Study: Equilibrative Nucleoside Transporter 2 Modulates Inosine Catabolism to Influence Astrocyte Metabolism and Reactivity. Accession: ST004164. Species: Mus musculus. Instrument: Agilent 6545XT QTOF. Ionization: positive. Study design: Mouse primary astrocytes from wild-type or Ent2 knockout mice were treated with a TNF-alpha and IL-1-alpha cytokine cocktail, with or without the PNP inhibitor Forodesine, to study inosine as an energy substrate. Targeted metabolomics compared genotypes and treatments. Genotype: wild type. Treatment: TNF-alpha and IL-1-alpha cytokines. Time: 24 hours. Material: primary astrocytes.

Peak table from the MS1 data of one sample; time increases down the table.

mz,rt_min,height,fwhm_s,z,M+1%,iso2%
94.065,13.78,4.4e2,27,-,-,-
109.065,13.79,4.5e2,3,-,-,-
82.065,13.80,4.5e2,39,-,-,-
253.227,13.80,2.7e2,6,-,-,-
193.121,13.81,3.0e2,8,-,-,-
304.899,13.86,2.4e2,5,-,-,-
109.064,13.87,3.9e2,4,-,-,-
107.086,13.87,3.6e2,9,-,-,-
146.926,13.87,3.1e2,5,-,-,-
85.065,13.87,3.2e2,12,-,-,-
180.102,13.88,3.6e2,4,-,-,-
75.092,13.88,3.1e2,5,-,-,-
138.128,13.89,2.4e2,7,-,-,-
110.060,13.90,2.9e2,4,-,-,-
169.133,13.92,3.9e2,6,-,-,-
112.095,13.93,4.4e2,147,-,-,-
82.914,13.93,3.6e2,13,-,-,-
73.085,13.93,2.8e2,4,-,-,-
108.080,13.94,2.4e2,3,-,-,-
183.102,13.95,3.3e2,4,-,-,-
95.060,13.95,3.3e2,15,-,-,-
131.163,13.95,2.9e2,4,-,-,-
152.107,13.97,3.0e2,5,-,-,-
265.002,13.97,2.7e2,2,-,-,-
100.083,13.99,3.2e2,5,-,-,-
96.080,13.99,3.2e2,22,-,-,-
93.070,13.99,3.0e2,4,-,-,-
449.358,14.02,2.5e2,6,-,-,-
74.096,14.02,1.1e3,26,-,-,-
217.104,14.02,3.6e2,7,-,-,-
101.060,14.02,3.3e2,6,-,-,-
79.054,14.04,2.9e2,11,-,-,-
97.065,14.06,7.7e2,24,-,-,-
102.128,14.06,3.2e2,5,-,-,-
169.133,14.06,2.7e2,2,-,-,-
155.070,14.06,2.6e2,2,-,-,-
153.091,14.07,2.7e2,3,-,-,-
115.076,14.07,3.5e2,8,-,-,-
119.087,14.07,3.3e2,8,-,-,-
123.055,14.07,2.8e2,4,-,-,-
184.921,14.07,2.4e2,4,-,-,-
483.414,14.09,2.8e2,6,-,-,-
82.065,14.10,3.3e2,4,-,-,-
251.982,14.11,2.9e2,6,-,-,-
82.914,14.12,3.0e2,3,-,-,-
93.070,14.12,2.9e2,4,-,-,-
183.102,14.12,2.6e2,3,-,-,-
184.920,14.13,2.8e2,5,-,-,-
113.115,14.14,3.8e2,4,-,-,-
82.998,14.14,3.2e2,5,-,-,-
162.899,14.14,3.1e2,4,-,-,-
483.415,14.18,3.0e2,5,-,-,-
110.096,14.22,3.4e2,37,-,-,-
174.160,14.22,3.7e2,12,-,-,-
425.362,14.22,2.6e2,5,-,-,-
94.065,14.23,4.2e2,25,-,-,-
79.054,14.23,2.9e2,3,-,-,-
176.875,14.24,2.9e2,6,-,-,-
78.956,14.24,2.6e2,3,-,-,-
119.087,14.26,3.1e2,4,-,-,-
127.074,14.27,3.1e2,3,-,-,-
82.065,14.27,3.2e2,5,-,-,-
483.413,14.29,3.1e2,5,-,-,-
99.044,14.31,3.2e2,7,-,-,-
485.430,14.32,4.2e2,52,-,-,-
425.362,14.32,3.3e2,3,-,-,-
340.882,14.32,3.2e2,5,-,-,-
124.076,14.33,6.0e2,34,-,-,-
118.123,14.33,3.1e2,3,-,-,-
82.914,14.33,2.9e2,13,-,-,-
120.982,14.36,2.8e2,4,-,-,-
75.092,14.40,3.7e2,14,-,-,-
77.038,14.40,2.9e2,6,-,-,-
391.284,14.42,3.0e2,11,-,-,-
101.060,14.42,2.6e2,8,-,-,-
156.139,14.42,3.8e2,10,-,-,-
263.145,14.42,3.4e2,7,-,-,-
483.414,14.43,3.3e2,8,-,-,-
99.044,14.45,2.5e2,6,-,-,-
123.092,14.46,3.2e2,10,-,-,-
78.956,14.47,2.7e2,5,-,-,-
184.920,14.47,3.4e2,10,-,-,-
81.913,14.48,2.3e2,3,-,-,-
140.002,14.49,2.8e2,7,-,-,-
113.060,14.50,2.6e2,3,-,-,-
169.087,14.51,3.3e2,3,-,-,-
110.071,14.52,4.0e2,13,-,-,-
195.138,14.54,3.4e2,10,-,-,-
118.122,14.54,3.2e2,9,-,-,-
82.065,14.55,3.8e2,3,-,-,-
184.180,14.57,4.6e2,126,-,-,-
96.081,14.57,2.6e2,3,-,-,-
99.044,14.59,3.1e2,4,-,-,-
81.913,14.60,3.0e2,4,-,-,-
82.065,14.61,4.2e2,9,-,-,-
82.914,14.61,3.4e2,19,-,-,-
119.087,14.61,3.3e2,3,-,-,-
393.286,14.61,3.0e2,3,-,-,-
112.076,14.63,3.6e2,11,-,-,-
263.145,14.64,3.1e2,11,-,-,-
